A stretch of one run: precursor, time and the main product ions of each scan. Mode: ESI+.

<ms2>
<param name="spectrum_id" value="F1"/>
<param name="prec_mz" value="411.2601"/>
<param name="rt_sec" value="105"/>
<mass_to_charge>213.124 70.064 116.071 214.127 72.080 375.143 411.261 171.148</mass_to_charge>
<i>999 157 125 105 64 55 45 37</i>
</ms2>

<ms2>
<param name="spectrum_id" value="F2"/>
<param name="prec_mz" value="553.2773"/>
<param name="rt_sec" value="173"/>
<mass_to_charge>291.145 245.113 292.149 70.064 148.059 326.208 136.076 120.082 229.155</mass_to_charge>
<i>999 155 138 44 36 33 29 25 24</i>
</ms2>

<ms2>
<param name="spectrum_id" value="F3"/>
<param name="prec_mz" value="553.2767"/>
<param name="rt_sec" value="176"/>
<mass_to_charge>291.145 245.112 292.147 326.208 229.155 70.064 136.077 120.080 230.117</mass_to_charge>
<i>999 177 119 41 36 34 33 23 21</i>
</ms2>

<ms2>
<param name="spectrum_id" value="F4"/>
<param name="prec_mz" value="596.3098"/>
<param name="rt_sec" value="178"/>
<mass_to_charge>215.139 455.213 70.064 216.142 456.215 334.208 465.231 247.177 131.081 114.055</mass_to_charge>
<i>999 398 121 114 100 69 58 44 39 33</i>
</ms2>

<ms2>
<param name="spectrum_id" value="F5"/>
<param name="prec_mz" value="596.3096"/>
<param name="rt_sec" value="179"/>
<mass_to_charge>215.139 455.214 216.142 70.064 456.215 465.231 334.210 247.177 131.082 89.107</mass_to_charge>
<i>999 435 127 104 92 73 66 50 41 34</i>
</ms2>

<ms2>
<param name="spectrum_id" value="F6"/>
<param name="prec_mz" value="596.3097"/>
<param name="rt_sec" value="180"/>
<mass_to_charge>215.139 455.213 70.064 216.142 456.216 334.209 465.233 388.180 247.178 131.082</mass_to_charge>
<i>999 393 110 110 73 65 54 42 37 36</i>
</ms2>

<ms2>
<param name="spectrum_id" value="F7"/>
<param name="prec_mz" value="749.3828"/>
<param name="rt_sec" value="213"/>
<mass_to_charge>737.404 738.406 244.166 749.372 739.406 334.210 247.179 465.233 488.286 217.134</mass_to_charge>
<i>999 405 213 114 97 89 80 64 56 47</i>
</ms2>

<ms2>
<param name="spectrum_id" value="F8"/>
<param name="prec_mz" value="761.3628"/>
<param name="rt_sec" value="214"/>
<mass_to_charge>761.363 759.390 737.408 247.178 217.134 738.406 356.192 344.180 70.064 227.101</mass_to_charge>
<i>999 250 126 63 55 50 49 44 44 31</i>
</ms2>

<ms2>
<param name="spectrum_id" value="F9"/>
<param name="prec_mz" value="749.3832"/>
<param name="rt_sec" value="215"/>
<mass_to_charge>737.403 738.406 244.167 334.209 739.407 488.288 217.134 247.179 465.232 226.156</mass_to_charge>
<i>999 406 288 102 94 67 60 56 53 45</i>
</ms2>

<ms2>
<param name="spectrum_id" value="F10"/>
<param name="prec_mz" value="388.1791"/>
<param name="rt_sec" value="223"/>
<mass_to_charge>388.179 70.065 86.096 86.060 129.101 216.141 110.071 379.176 120.081 215.138</mass_to_charge>
<i>999 156 153 92 85 83 79 59 59 57</i>
</ms2>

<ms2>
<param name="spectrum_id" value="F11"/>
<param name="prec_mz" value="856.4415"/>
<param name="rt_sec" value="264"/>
<mass_to_charge>284.125 856.440 397.208 369.214 643.329 186.124 496.277 285.128 155.081 398.212</mass_to_charge>
<i>999 988 572 306 190 156 143 134 124 118</i>
</ms2>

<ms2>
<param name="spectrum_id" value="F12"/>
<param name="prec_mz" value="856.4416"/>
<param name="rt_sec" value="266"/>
<mass_to_charge>284.125 856.439 397.208 369.214 186.124 643.329 496.277 285.127 155.081 398.211</mass_to_charge>
<i>999 987 561 286 179 159 141 137 122 111</i>
</ms2>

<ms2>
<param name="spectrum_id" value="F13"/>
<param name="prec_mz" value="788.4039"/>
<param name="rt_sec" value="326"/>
<mass_to_charge>788.402 428.214 331.162 429.218 266.126 476.263 323.172 120.082 245.129 226.119</mass_to_charge>
<i>999 710 195 176 127 95 86 64 64 54</i>
</ms2>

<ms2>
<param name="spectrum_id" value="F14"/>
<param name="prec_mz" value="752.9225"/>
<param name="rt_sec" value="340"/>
<mass_to_charge>344.182 751.379 215.140 227.103 217.134 653.361 752.919 70.064 217.083 245.129</mass_to_charge>
<i>999 444 347 236 223 208 192 174 173 157</i>
</ms2>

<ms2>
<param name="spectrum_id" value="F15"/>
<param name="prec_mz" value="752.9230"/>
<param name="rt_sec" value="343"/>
<mass_to_charge>215.139 344.182 752.921 653.363 751.379 360.193 340.163 70.064 226.120 453.246</mass_to_charge>
<i>999 661 561 440 415 380 278 262 197 173</i>
</ms2>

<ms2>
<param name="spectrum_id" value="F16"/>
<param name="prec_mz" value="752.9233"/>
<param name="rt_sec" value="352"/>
<mass_to_charge>215.139 653.361 752.921 340.162 453.246 226.119 654.364 360.192 70.065 316.188</mass_to_charge>
<i>999 528 379 305 195 178 174 167 137 123</i>
</ms2>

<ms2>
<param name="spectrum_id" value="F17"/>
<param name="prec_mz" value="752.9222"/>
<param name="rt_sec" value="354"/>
<mass_to_charge>215.139 653.361 752.920 340.162 453.246 654.364 226.119 360.192 316.188 216.143</mass_to_charge>
<i>999 561 430 351 210 188 165 153 147 127</i>
</ms2>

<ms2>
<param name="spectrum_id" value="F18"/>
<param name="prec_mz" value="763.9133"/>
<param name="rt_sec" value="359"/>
<mass_to_charge>763.913 215.140 340.162 173.129 244.130 226.119 229.157 70.065 326.208 261.124</mass_to_charge>
<i>999 383 134 121 115 94 91 82 75 60</i>
</ms2>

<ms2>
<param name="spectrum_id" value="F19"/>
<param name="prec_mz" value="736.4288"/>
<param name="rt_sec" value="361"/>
<mass_to_charge>213.124 736.425 214.127 261.126 70.065 233.129 116.072 376.188 200.140 244.130</mass_to_charge>
<i>999 154 131 88 79 77 75 65 44 41</i>
</ms2>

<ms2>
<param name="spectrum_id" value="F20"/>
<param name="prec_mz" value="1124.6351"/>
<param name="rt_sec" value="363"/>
<mass_to_charge>1124.634 926.497 583.325 927.500 781.461 455.265 344.183 342.182 584.328 782.463</mass_to_charge>
<i>999 390 291 188 176 114 113 104 102 81</i>
</ms2>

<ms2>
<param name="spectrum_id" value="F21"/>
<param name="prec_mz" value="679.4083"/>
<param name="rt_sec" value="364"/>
<mass_to_charge>213.124 214.127 70.065 679.405 116.071 72.080 205.118 183.150 312.193 211.144</mass_to_charge>
<i>999 127 89 63 49 34 30 25 24 22</i>
</ms2>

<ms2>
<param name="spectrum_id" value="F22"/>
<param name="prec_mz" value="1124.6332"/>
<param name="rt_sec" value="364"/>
<mass_to_charge>1124.633 926.496 583.324 927.500 781.460 344.182 455.265 584.327 342.182 782.463</mass_to_charge>
<i>999 357 319 173 148 114 113 98 92 65</i>
</ms2>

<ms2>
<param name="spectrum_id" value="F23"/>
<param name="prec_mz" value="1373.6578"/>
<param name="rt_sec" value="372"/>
<mass_to_charge>1373.658 440.252 934.414 935.417 441.255 553.335 1145.515 936.419 916.401 229.155</mass_to_charge>
<i>999 116 102 49 25 19 15 15 13 10</i>
</ms2>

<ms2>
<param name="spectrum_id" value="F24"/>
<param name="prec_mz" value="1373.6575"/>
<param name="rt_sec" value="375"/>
<mass_to_charge>1373.657 440.251 934.414 935.418 441.252 553.336 1145.511 229.156 916.402 936.418</mass_to_charge>
<i>999 122 95 47 27 17 17 13 12 12</i>
</ms2>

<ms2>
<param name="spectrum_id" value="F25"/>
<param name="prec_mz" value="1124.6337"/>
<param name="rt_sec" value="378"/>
<mass_to_charge>1124.633 926.496 583.324 927.499 781.460 455.265 344.182 584.327 342.181 472.240</mass_to_charge>
<i>999 373 338 189 162 123 119 111 104 72</i>
</ms2>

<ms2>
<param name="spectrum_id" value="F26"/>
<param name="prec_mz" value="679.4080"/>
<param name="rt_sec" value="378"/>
<mass_to_charge>213.124 214.127 70.064 679.408 244.129 116.071 72.080 211.145 229.156 326.207</mass_to_charge>
<i>999 110 104 76 49 44 43 41 40 30</i>
</ms2>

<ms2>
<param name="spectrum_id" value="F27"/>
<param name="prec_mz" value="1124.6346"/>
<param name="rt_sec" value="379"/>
<mass_to_charge>1124.633 926.496 583.324 927.498 781.459 344.182 455.265 584.327 342.181 782.462</mass_to_charge>
<i>999 392 358 203 178 118 117 117 102 78</i>
</ms2>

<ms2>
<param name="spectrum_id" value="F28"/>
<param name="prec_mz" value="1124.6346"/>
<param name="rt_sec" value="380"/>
<mass_to_charge>1124.632 926.496 583.324 927.499 781.460 584.327 455.265 344.182 342.181 782.463</mass_to_charge>
<i>999 407 342 199 171 116 114 107 92 82</i>
</ms2>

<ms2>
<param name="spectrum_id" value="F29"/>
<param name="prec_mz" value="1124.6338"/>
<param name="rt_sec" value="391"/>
<mass_to_charge>1124.636 926.497 583.323 781.460 927.499 584.326 782.463 455.264 344.181 342.181</mass_to_charge>
<i>999 587 513 305 294 169 137 129 112 89</i>
</ms2>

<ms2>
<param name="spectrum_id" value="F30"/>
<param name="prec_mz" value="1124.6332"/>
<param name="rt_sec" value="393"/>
<mass_to_charge>1124.636 926.498 583.323 781.460 927.500 584.326 782.463 455.265 344.182 342.181</mass_to_charge>
<i>999 570 519 293 282 166 132 129 108 89</i>
</ms2>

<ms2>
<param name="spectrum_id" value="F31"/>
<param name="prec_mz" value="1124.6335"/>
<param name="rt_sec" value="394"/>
<mass_to_charge>1124.636 583.324 926.498 781.461 927.501 584.327 455.265 782.464 344.182 342.182</mass_to_charge>
<i>999 508 491 261 243 165 137 117 114 95</i>
</ms2>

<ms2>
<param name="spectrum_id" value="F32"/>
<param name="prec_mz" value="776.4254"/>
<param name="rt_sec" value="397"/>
<mass_to_charge>245.114 776.422 725.418 230.114 246.117 583.326 229.155 244.129 726.422 70.064</mass_to_charge>
<i>999 492 309 197 164 135 134 123 116 108</i>
</ms2>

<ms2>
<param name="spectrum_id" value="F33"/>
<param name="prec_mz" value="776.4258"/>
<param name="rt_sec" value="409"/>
<mass_to_charge>245.114 725.418 776.424 230.114 583.325 296.198 246.117 726.420 331.162 70.065</mass_to_charge>
<i>999 273 254 144 140 116 107 106 96 81</i>
</ms2>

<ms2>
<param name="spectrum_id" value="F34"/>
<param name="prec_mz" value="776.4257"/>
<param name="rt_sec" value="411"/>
<mass_to_charge>245.113 776.423 725.418 230.114 583.323 296.197 726.420 331.161 246.117 70.064</mass_to_charge>
<i>999 287 286 145 124 115 112 111 104 77</i>
</ms2>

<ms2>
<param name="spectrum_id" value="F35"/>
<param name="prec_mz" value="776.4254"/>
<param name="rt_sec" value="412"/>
<mass_to_charge>245.114 776.424 725.418 230.114 246.117 583.323 331.162 296.197 726.420 70.064</mass_to_charge>
<i>999 335 268 159 129 124 104 99 98 95</i>
</ms2>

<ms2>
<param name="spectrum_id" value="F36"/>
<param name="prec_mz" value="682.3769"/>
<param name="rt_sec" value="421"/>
<mass_to_charge>244.130 682.375 70.064 147.076 245.131 226.156 229.154 217.133 227.102 230.113</mass_to_charge>
<i>999 242 167 137 131 91 84 60 54 54</i>
</ms2>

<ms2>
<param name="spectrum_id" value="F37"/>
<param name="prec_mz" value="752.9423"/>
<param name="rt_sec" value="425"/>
<mass_to_charge>360.192 263.140 361.197 752.940 70.064 215.139 230.114 229.154 751.381 326.208</mass_to_charge>
<i>999 303 239 206 131 102 95 87 67 66</i>
</ms2>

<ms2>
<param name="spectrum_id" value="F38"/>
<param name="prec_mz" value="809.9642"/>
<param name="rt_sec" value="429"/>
<mass_to_charge>360.192 809.963 361.196 263.139 215.139 301.249 459.262 70.065 362.199 200.139</mass_to_charge>
<i>999 267 235 217 90 88 48 40 39 37</i>
</ms2>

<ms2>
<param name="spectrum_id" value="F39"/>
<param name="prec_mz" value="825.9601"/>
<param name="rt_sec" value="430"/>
<mass_to_charge>344.182 825.957 725.418 227.103 583.325 230.114 726.421 296.197 345.185 331.162</mass_to_charge>
<i>999 764 549 294 256 245 203 186 177 172</i>
</ms2>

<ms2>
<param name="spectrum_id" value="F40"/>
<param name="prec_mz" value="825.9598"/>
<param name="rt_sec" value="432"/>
<mass_to_charge>344.182 825.957 725.418 227.103 583.325 230.114 726.422 345.185 331.161 296.198</mass_to_charge>
<i>999 622 490 300 258 223 187 176 172 167</i>
</ms2>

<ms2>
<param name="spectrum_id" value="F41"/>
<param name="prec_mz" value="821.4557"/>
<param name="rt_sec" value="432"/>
<mass_to_charge>821.453 344.182 360.192 725.418 230.114 707.393 227.103 200.140 583.324 707.890</mass_to_charge>
<i>999 974 684 675 510 307 297 243 239 210</i>
</ms2>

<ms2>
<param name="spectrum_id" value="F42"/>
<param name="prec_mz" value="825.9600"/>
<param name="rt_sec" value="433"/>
<mass_to_charge>344.182 825.957 725.419 227.103 583.325 230.114 331.162 296.197 726.421 345.186</mass_to_charge>
<i>999 592 463 293 242 213 186 171 170 161</i>
</ms2>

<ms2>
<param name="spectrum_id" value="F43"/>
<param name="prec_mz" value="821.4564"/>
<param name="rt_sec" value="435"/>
<mass_to_charge>821.452 360.192 707.390 200.139 344.182 707.891 263.139 725.417 361.195 708.396</mass_to_charge>
<i>999 668 291 249 247 188 179 154 146 112</i>
</ms2>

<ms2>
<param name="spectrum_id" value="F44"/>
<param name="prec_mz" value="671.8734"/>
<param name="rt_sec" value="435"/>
<mass_to_charge>671.871 197.129 169.134 296.197 70.064 198.132 297.201 229.155 344.182 395.267</mass_to_charge>
<i>999 595 415 367 160 71 54 53 52 48</i>
</ms2>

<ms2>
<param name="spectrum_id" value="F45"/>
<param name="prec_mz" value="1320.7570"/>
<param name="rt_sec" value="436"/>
<mass_to_charge>1320.755 926.495 927.501 977.580 583.324 978.581 395.265 492.316 296.197 849.524</mass_to_charge>
<i>999 174 77 70 47 41 34 32 30 30</i>
</ms2>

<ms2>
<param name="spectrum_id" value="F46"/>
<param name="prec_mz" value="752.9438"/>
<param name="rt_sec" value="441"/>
<mass_to_charge>360.192 263.139 361.195 752.940 70.064 264.143 459.261 362.199 211.144 72.080</mass_to_charge>
<i>999 261 212 151 39 39 38 30 23 23</i>
</ms2>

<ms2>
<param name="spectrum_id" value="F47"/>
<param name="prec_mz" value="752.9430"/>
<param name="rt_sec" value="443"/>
<mass_to_charge>360.192 263.139 361.195 752.941 70.064 264.142 459.261 72.080 362.197 211.144</mass_to_charge>
<i>999 294 227 135 61 48 39 28 27 26</i>
</ms2>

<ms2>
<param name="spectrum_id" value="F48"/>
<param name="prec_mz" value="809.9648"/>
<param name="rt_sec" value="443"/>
<mass_to_charge>360.192 263.139 361.195 809.959 459.259 264.143 70.065 200.139 362.197 229.155</mass_to_charge>
<i>999 232 227 170 35 32 27 26 25 22</i>
</ms2>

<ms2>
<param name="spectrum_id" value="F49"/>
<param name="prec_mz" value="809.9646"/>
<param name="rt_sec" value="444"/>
<mass_to_charge>360.192 361.195 263.139 809.963 200.140 459.261 70.065 264.143 229.154 362.198</mass_to_charge>
<i>999 230 222 171 50 47 41 40 35 32</i>
</ms2>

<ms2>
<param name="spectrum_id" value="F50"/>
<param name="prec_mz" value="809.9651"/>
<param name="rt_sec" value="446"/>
<mass_to_charge>360.192 361.196 809.963 263.140 70.065 807.947 264.143 362.198 229.153 807.444</mass_to_charge>
<i>999 226 204 192 51 40 39 38 37 33</i>
</ms2>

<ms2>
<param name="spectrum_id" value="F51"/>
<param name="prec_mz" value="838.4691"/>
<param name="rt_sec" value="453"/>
<mass_to_charge>245.114 838.466 246.116 583.322 827.430 70.064 229.154 653.360 836.464 455.266</mass_to_charge>
<i>999 457 100 98 83 80 71 71 70 65</i>
</ms2>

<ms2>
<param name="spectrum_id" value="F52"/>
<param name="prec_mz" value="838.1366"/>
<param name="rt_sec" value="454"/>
<mass_to_charge>245.114 838.136 653.363 246.116 583.322 70.065 827.430 342.183 455.266 453.247</mass_to_charge>
<i>999 575 105 102 101 82 63 57 52 52</i>
</ms2>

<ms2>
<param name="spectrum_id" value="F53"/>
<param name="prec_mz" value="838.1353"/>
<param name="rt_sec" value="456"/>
<mass_to_charge>245.114 838.133 246.115 653.364 583.326 70.065 342.181 453.245 340.163 827.429</mass_to_charge>
<i>999 568 115 109 99 90 86 74 70 67</i>
</ms2>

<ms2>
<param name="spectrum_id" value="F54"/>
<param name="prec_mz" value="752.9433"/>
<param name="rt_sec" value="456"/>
<mass_to_charge>360.192 263.139 229.155 752.942 361.197 245.114 70.064 230.157 750.420 183.148</mass_to_charge>
<i>999 297 294 191 190 119 117 94 89 53</i>
</ms2>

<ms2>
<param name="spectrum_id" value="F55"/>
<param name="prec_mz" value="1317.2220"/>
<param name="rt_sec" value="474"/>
<mass_to_charge>1317.223 344.181 1306.220 653.366</mass_to_charge>
<i>999 97 57 50</i>
</ms2>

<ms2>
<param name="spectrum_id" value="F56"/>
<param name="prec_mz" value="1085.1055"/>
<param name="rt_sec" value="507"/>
<mass_to_charge>1085.102 344.182 926.499 345.184 583.325 227.103 638.353 1032.607 927.495 472.241</mass_to_charge>
<i>999 850 176 169 136 113 84 75 72 69</i>
</ms2>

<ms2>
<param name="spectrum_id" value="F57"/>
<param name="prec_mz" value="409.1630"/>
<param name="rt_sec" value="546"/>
<mass_to_charge>409.162 115.086 407.291 116.071 70.064 389.284</mass_to_charge>
<i>999 139 95 76 75 44</i>
</ms2>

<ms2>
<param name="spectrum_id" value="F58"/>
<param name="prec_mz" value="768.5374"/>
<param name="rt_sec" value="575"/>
<mass_to_charge>398.241 376.260 393.285 377.263 395.233 394.288 582.858 404.240 583.358 395.734</mass_to_charge>
<i>999 504 186 110 62 55 44 33 28 21</i>
</ms2>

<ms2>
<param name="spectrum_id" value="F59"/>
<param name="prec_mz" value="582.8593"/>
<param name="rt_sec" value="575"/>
<mass_to_charge>395.233 582.857 395.735 404.239 404.740 396.237 405.244 376.259</mass_to_charge>
<i>999 648 566 441 238 145 54 39</i>
</ms2>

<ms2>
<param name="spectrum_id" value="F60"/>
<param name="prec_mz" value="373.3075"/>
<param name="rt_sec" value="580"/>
<mass_to_charge>292.202 302.186 209.128 293.186 275.176 218.129 208.144 126.056</mass_to_charge>
<i>999 961 770 451 414 318 180 107</i>
</ms2>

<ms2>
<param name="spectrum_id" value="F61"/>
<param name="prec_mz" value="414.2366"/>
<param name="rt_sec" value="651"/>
<mass_to_charge>414.237 119.086 396.228 329.171 120.089 397.229 135.081 107.084 91.054</mass_to_charge>
<i>999 628 217 87 52 48 48 32 28</i>
</ms2>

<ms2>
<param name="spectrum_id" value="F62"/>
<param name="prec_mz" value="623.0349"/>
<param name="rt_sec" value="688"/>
<mass_to_charge>623.031 540.005 477.988 475.994 558.019 393.971 455.990 351.962 331.954 413.976</mass_to_charge>
<i>999 842 539 365 314 291 285 256 214 200</i>
</ms2>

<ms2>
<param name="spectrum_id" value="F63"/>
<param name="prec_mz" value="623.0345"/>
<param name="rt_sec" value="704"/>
<mass_to_charge>623.031 540.005 393.973 477.989 455.988 413.978 475.994 558.016 331.958 415.970</mass_to_charge>
<i>999 859 554 463 411 351 321 303 272 207</i>
</ms2>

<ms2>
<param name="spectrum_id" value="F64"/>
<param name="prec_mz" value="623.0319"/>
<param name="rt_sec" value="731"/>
<mass_to_charge>623.032 540.006 393.971 477.989 475.995 455.988 558.018 413.978 289.945 331.954</mass_to_charge>
<i>999 770 429 385 382 301 232 209 196 195</i>
</ms2>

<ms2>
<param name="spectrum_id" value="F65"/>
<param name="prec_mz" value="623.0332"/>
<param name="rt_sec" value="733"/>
<mass_to_charge>623.030 540.007 393.970 477.989 475.995 558.018 415.974 455.987 413.975 289.942</mass_to_charge>
<i>999 824 329 298 267 218 217 208 194 166</i>
</ms2>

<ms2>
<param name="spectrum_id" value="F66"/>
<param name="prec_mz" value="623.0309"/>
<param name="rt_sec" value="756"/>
<mass_to_charge>623.033 540.006 393.971 475.994 558.019 477.989 413.978 331.954 455.990 415.973</mass_to_charge>
<i>999 645 302 264 238 230 227 222 173 171</i>
</ms2>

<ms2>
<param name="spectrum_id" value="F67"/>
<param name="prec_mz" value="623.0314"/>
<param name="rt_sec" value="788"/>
<mass_to_charge>623.032 540.007 477.989 475.995 393.973 558.017 351.960 455.987 415.973 331.954</mass_to_charge>
<i>999 835 425 350 344 265 233 196 190 189</i>
</ms2>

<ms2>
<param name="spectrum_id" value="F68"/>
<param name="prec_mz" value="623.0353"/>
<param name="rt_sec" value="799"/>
<mass_to_charge>623.031 540.005 477.990 393.969 475.994 558.016 455.991 351.958 415.971 331.953</mass_to_charge>
<i>999 765 429 402 333 323 242 238 216 210</i>
</ms2>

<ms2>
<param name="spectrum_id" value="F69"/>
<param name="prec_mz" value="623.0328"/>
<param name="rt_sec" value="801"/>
<mass_to_charge>623.032 540.005 393.970 477.988 475.994 455.990 558.015 413.978 331.956 415.972</mass_to_charge>
<i>999 740 548 435 328 278 269 268 253 241</i>
</ms2>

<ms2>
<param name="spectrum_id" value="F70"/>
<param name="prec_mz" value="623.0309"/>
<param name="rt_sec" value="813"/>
<mass_to_charge>623.030 540.007 393.971 477.988 331.955 455.989 475.991 289.944 558.017 415.972</mass_to_charge>
<i>999 794 496 393 349 323 293 243 225 210</i>
</ms2>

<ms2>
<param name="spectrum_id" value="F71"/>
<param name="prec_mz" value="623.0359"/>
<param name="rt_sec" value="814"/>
<mass_to_charge>623.030 540.007 393.973 475.995 477.989 558.018 331.954 455.987 415.969 413.980</mass_to_charge>
<i>999 955 429 420 418 324 249 247 208 159</i>
</ms2>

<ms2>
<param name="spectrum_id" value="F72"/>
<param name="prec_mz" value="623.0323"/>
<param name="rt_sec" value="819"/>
<mass_to_charge>623.032 540.007 477.990 393.970 455.987 475.994 331.957 558.016 413.980 415.973</mass_to_charge>
<i>999 626 422 274 224 212 209 188 158 129</i>
</ms2>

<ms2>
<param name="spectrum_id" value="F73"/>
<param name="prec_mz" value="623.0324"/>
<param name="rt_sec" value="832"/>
<mass_to_charge>623.030 540.007 393.971 455.987 477.987 331.956 475.990 558.014 413.976 351.960</mass_to_charge>
<i>999 658 381 280 278 221 220 198 143 140</i>
</ms2>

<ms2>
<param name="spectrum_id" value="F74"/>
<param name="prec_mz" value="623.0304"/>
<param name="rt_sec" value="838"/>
<mass_to_charge>623.031 540.004 477.991 393.971 475.995 455.987 558.017 331.953 413.975 351.961</mass_to_charge>
<i>999 836 460 352 343 295 285 227 209 188</i>
</ms2>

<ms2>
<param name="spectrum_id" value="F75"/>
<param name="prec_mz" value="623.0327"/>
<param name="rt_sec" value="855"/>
<mass_to_charge>623.033 540.008 477.988 393.970 455.987 475.992 351.961 558.017 415.973 413.977</mass_to_charge>
<i>999 772 518 516 510 405 302 282 271 256</i>
</ms2>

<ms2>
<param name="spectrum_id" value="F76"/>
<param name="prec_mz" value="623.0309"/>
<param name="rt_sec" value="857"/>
<mass_to_charge>623.029 540.007 393.970 477.990 331.952 475.991 455.987 413.978 558.016 415.974</mass_to_charge>
<i>999 739 510 378 360 347 299 298 282 260</i>
</ms2>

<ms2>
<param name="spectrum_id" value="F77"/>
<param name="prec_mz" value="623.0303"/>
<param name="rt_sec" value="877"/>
<mass_to_charge>623.030 540.007 477.992 393.972 558.014 475.994 455.986 415.974 331.954 289.942</mass_to_charge>
<i>999 785 483 454 356 304 243 238 230 219</i>
</ms2>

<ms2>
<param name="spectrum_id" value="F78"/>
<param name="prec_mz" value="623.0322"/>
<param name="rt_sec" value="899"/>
<mass_to_charge>623.029 540.005 477.990 393.969 558.016 331.951 413.976 475.991 455.985 415.973</mass_to_charge>
<i>999 745 389 310 269 262 256 252 215 197</i>
</ms2>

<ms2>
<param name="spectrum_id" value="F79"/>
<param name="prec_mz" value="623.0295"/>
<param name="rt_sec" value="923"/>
<mass_to_charge>623.031 540.006 477.991 393.974 455.988 558.019 475.993 331.954 413.976 415.969</mass_to_charge>
<i>999 898 562 422 364 329 279 262 256 251</i>
</ms2>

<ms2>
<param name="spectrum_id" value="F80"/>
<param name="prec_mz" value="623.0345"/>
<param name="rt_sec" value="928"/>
<mass_to_charge>623.031 540.006 477.987 455.989 331.954 393.969 558.018 413.975 415.974 269.938</mass_to_charge>
<i>999 916 473 375 363 361 340 230 200 172</i>
</ms2>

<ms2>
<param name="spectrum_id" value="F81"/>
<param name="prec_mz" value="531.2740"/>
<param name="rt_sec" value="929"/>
<mass_to_charge>119.086 120.089 133.065 531.276 111.043</mass_to_charge>
<i>999 124 109 74 40</i>
</ms2>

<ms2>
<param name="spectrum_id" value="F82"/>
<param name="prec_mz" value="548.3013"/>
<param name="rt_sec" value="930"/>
<mass_to_charge>119.086 531.276 133.065 263.128 120.089 532.277 397.204 135.082 307.119</mass_to_charge>
<i>999 172 152 117 106 75 54 43 32</i>
</ms2>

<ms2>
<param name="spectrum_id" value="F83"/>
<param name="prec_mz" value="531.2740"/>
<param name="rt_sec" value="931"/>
<mass_to_charge>119.086 133.065 531.274 120.088 263.130 91.054 135.083 107.086</mass_to_charge>
<i>999 165 104 84 45 43 42 37</i>
</ms2>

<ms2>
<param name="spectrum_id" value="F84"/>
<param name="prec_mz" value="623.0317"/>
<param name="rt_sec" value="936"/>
<mass_to_charge>623.033 540.007 477.988 393.974 558.020 475.997 331.955 455.986 413.977 290.928</mass_to_charge>
<i>999 740 393 339 328 282 236 234 200 167</i>
</ms2>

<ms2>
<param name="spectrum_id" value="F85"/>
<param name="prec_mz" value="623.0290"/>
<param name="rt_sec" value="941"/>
<mass_to_charge>623.031 540.008 477.990 558.014 393.973 413.977 455.987 415.974</mass_to_charge>
<i>999 676 432 385 307 277 216 213</i>
</ms2>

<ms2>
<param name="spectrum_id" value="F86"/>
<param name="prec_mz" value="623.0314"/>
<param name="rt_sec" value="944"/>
<mass_to_charge>623.030 540.005 393.971 477.988 475.993 558.015 413.978 455.989 331.954 125.992</mass_to_charge>
<i>999 728 505 463 386 348 309 289 244 174</i>
</ms2>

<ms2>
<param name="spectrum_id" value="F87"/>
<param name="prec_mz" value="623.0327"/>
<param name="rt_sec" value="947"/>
<mass_to_charge>623.035 540.006 477.992 393.974 475.996 413.977 331.956 558.018 455.989 415.975</mass_to_charge>
<i>999 879 561 550 434 331 321 321 281 194</i>
</ms2>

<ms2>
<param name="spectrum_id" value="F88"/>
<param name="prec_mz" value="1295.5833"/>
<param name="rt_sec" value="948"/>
<mass_to_charge>659.287 1295.583 660.291 977.936 977.432 978.436 637.307 661.297 978.943 975.457</mass_to_charge>
<i>999 503 303 216 181 114 84 69 47 42</i>
</ms2>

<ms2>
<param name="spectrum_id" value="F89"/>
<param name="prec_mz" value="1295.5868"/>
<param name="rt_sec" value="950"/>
<mass_to_charge>659.287 1295.584 660.291 977.438 977.935 978.440 637.304 661.295 1293.600 978.938</mass_to_charge>
<i>999 575 325 143 115 108 89 52 46 37</i>
</ms2>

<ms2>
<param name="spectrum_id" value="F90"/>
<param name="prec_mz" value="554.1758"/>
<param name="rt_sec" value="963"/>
<mass_to_charge>371.101 223.064 281.052 207.032 73.046 355.070 372.101 225.044 266.999 299.063</mass_to_charge>
<i>999 866 379 344 329 303 293 273 260 239</i>
</ms2>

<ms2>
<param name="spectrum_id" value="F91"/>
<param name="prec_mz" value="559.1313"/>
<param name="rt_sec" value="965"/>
<mass_to_charge>559.129 112.029 378.290</mass_to_charge>
<i>999 72 53</i>
</ms2>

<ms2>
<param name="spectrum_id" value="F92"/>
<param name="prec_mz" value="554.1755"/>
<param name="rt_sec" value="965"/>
<mass_to_charge>371.101 223.063 281.051 207.033 225.043 73.046 355.069 266.999 372.100 299.062</mass_to_charge>
<i>999 987 383 368 343 335 334 316 312 304</i>
</ms2>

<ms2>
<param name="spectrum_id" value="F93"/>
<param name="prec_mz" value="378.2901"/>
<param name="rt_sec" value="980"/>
<mass_to_charge>378.288 131.002 112.028 323.225 341.237 359.247 223.049 341.304 85.101 149.013</mass_to_charge>
<i>999 670 526 523 464 259 213 195 184 173</i>
</ms2>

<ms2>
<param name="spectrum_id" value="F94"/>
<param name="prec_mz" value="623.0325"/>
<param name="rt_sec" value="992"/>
<mass_to_charge>623.030 540.008 393.970 477.989 558.020 475.997 331.955 455.991 289.945 415.971</mass_to_charge>
<i>999 894 649 645 474 341 320 313 295 282</i>
</ms2>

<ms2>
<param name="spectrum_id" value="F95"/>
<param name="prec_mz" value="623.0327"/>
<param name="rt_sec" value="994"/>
<mass_to_charge>540.006 623.032 455.988 558.017 477.987 475.992 351.960 393.973 289.942</mass_to_charge>
<i>999 910 337 327 286 264 259 254 154</i>
</ms2>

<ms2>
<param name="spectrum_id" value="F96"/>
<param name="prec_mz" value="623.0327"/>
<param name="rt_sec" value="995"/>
<mass_to_charge>623.030 540.007 477.990 393.970 455.990 558.017 475.995 351.959 331.955 413.974</mass_to_charge>
<i>999 892 579 393 367 345 342 263 243 213</i>
</ms2>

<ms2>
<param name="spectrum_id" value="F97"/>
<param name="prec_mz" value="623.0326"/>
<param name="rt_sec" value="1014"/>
<mass_to_charge>623.032 540.006 477.992 393.973 475.993 331.957 558.019 125.991</mass_to_charge>
<i>999 720 430 295 291 287 257 228</i>
</ms2>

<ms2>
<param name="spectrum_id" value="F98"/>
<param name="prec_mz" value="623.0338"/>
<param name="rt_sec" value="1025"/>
<mass_to_charge>623.030 540.004 477.990 393.968 475.995 455.987 331.954 115.085 289.941 269.936</mass_to_charge>
<i>999 965 519 445 429 336 302 237 209 187</i>
</ms2>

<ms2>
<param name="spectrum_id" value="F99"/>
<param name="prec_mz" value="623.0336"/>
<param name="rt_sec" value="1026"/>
<mass_to_charge>623.030 540.003 477.990 393.974 475.993 115.086 558.015 455.988 413.977 269.936</mass_to_charge>
<i>999 906 518 366 285 262 234 228 213 169</i>
</ms2>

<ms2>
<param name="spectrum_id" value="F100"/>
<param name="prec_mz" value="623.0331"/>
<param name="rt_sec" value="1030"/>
<mass_to_charge>540.005 623.032 477.991 393.970 331.953 475.992 455.987 115.086 558.018 413.976</mass_to_charge>
<i>999 998 525 434 413 357 343 335 328 301</i>
</ms2>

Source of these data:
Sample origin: Burkholderia
Mass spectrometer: impact
Run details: medium: LB; time: 24 h; strain: Burkholderia dolosa AU0645; extract: solid-phase extraction
Data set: Burkholderia trimethoprim LB
Accession: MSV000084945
